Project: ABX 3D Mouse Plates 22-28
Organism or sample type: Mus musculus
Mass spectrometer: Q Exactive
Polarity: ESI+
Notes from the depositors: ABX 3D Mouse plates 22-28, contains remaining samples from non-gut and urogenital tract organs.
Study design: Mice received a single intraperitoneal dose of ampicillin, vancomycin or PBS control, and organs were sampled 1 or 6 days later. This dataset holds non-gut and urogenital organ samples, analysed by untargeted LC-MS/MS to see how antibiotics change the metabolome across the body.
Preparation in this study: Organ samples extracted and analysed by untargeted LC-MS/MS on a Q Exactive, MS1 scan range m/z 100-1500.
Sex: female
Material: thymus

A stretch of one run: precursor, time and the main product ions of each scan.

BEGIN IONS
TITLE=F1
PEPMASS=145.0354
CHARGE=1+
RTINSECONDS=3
122.0194 999
121.9663 143
84.9598 111
97.0076 51
END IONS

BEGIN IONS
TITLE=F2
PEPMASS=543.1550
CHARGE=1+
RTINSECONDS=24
159.0279 999
275.0750 196
291.0700 127
136.0617 114
END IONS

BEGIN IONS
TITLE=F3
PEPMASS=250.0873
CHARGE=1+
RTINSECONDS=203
250.0882 999
202.1201 802
84.9599 129
232.9274 116
226.9227 98
208.9440 76
65.8858 67
209.1701 66
79.9015 58
62.0354 52
82.0747 48
END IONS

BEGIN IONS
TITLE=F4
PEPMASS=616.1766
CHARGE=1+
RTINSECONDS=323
616.1762 999
557.1627 539
498.1478 109
587.2648 69
310.6634 66
165.8575 57
END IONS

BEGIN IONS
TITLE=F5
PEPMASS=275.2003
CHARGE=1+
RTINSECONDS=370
275.2001 999
119.0856 123
159.1167 111
105.0700 100
93.0701 91
95.0857 86
88.0760 84
81.0700 84
210.9508 84
149.0960 81
121.1007 69
79.0545 69
147.1157 65
106.0862 64
216.9101 58
84.8744 56
91.0542 55
70.0658 55
94.1202 55
66.9240 47
END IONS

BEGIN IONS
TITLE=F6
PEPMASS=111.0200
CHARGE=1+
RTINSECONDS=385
88.0043 999
97.0096 363
87.0042 358
89.0020 241
98.0073 87
77.9990 82
70.9421 74
78.9991 44
END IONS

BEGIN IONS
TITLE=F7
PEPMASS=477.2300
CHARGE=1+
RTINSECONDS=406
477.2278 999
154.9419 647
172.9523 622
210.9683 527
228.9786 401
136.9314 303
459.2175 102
192.9570 97
341.2354 68
150.9261 51
51.0748 35
END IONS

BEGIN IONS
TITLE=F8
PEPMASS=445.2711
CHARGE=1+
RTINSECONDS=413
183.0418 999
155.0104 727
98.9842 262
END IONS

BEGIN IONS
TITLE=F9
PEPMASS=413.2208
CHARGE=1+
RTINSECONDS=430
311.1890 999
293.1785 577
367.2161 138
312.1923 123
329.2001 92
294.1827 68
END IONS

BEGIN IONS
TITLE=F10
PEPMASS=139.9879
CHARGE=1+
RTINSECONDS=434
116.9719 999
57.9353 177
98.9613 103
74.0967 61
139.9879 50
END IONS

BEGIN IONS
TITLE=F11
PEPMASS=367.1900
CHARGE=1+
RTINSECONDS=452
303.1460 999
321.1570 562
189.0055 493
173.0108 468
174.9899 421
116.9719 320
158.9954 319
285.1353 296
177.0054 295
181.0527 175
116.9845 163
131.0001 155
187.0260 148
170.9952 146
185.0107 117
145.0159 110
326.1631 107
157.0159 105
203.0214 102
304.1496 101
159.0314 97
199.0260 96
339.1670 85
140.0005 85
191.0212 81
143.0002 64
END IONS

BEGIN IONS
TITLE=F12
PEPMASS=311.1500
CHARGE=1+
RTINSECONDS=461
189.0057 999
185.0108 568
174.9901 566
203.0213 481
131.0002 351
199.0265 285
170.9951 248
143.0002 225
181.0521 158
157.0159 142
195.0680 116
140.9848 114
145.0158 103
171.0311 95
167.0363 92
309.1381 84
213.0418 83
153.0207 79
209.0837 74
217.0362 69
116.9847 58
169.0160 53
225.0422 51
185.0471 49
293.1779 40
END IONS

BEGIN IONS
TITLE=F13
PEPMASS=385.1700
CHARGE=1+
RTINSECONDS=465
385.1678 999
189.0058 914
140.9845 418
174.9901 400
170.9946 384
185.0101 250
211.0270 250
223.0263 236
203.0214 224
209.0111 212
190.9997 176
142.9999 128
186.9904 125
201.0047 124
199.0269 110
169.0157 105
166.9999 99
157.0157 99
131.0003 99
177.0206 98
215.0208 88
165.0204 87
155.0004 85
197.0116 82
181.0150 80
183.0313 77
205.0145 74
207.0316 71
153.0210 69
203.0377 69
279.1396 66
249.0407 64
153.9923 64
252.9070 59
119.8499 56
119.9348 54
END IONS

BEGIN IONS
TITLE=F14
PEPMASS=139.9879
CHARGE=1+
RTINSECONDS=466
116.9719 999
57.9353 158
98.9613 106
139.9879 49
74.0967 44
END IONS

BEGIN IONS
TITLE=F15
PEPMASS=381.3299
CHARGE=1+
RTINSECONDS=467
381.3298 999
129.0477 248
145.0426 210
363.3185 76
365.2963 39
115.0705 26
306.0374 23
97.9830 18
82.8776 17
64.0871 17
64.0794 16
END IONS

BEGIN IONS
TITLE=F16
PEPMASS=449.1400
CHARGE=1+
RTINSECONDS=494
90.9767 999
183.0415 192
155.0104 134
301.2101 44
END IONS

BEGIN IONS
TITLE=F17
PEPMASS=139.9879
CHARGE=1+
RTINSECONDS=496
116.9719 999
57.9353 164
98.9613 94
74.0967 74
139.9879 54
END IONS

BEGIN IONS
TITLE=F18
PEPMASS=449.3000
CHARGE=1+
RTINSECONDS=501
183.0420 999
155.0105 865
98.9845 292
325.2485 45
140.9334 44
159.1970 41
END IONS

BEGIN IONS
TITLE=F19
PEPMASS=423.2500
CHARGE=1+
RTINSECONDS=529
359.2098 999
189.0058 944
174.9903 784
341.1988 688
173.0109 571
177.0059 422
203.0216 379
116.9723 353
158.9952 325
377.2197 316
187.0265 307
131.0004 262
195.0682 255
116.9847 249
199.0268 218
170.9956 210
191.0213 203
145.0163 198
181.0518 181
185.0103 180
167.0362 150
342.2011 91
217.0362 88
157.0161 82
360.2121 80
201.0419 71
143.0005 68
153.0208 66
213.0429 64
227.0578 53
382.2227 52
339.1825 51
223.0987 50
358.2103 49
209.0846 48
155.0371 47
END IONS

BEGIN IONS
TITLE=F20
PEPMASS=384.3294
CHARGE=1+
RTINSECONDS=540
384.3300 999
92.0526 140
118.9188 41
350.2528 39
178.8973 37
362.1101 36
142.8783 33
59.9002 27
65.0049 27
END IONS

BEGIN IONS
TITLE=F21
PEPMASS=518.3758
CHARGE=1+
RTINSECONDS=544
361.1936 999
473.3199 453
417.2554 430
305.1300 416
362.1974 102
121.8519 80
249.0685 79
199.8757 66
87.1074 61
51.9676 49
END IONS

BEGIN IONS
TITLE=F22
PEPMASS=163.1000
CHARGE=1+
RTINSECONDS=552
163.0977 999
113.9637 898
72.9374 260
131.9743 251
90.9478 102
105.0335 97
122.0712 72
END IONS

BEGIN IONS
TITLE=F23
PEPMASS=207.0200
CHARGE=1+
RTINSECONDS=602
115.9642 999
133.9748 205
184.0021 111
116.9719 59
165.9913 56
156.9904 46
END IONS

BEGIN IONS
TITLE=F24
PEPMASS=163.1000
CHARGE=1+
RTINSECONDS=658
163.0979 999
105.0334 219
122.0713 95
123.0912 69
END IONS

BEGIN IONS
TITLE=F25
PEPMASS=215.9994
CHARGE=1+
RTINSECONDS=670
87.9772 999
173.9887 467
68.0617 43
END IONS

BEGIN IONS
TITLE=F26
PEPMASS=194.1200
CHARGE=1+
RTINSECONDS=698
194.1169 999
135.0441 696
87.9773 196
58.0657 120
174.1216 50
107.9173 47
107.9398 46
71.9729 42
END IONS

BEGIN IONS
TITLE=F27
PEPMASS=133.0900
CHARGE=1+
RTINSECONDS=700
89.0022 999
64.9277 500
123.9646 488
89.0599 479
98.0072 327
117.9601 246
90.0010 160
118.9675 85
END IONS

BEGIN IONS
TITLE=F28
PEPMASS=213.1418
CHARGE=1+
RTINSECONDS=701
213.1420 999
145.0430 341
129.0480 282
195.1321 199
END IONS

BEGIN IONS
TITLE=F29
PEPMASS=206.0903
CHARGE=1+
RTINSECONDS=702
115.9642 999
206.0898 232
133.9749 230
58.0656 136
164.0822 55
164.1189 52
165.9911 50
184.0023 50
END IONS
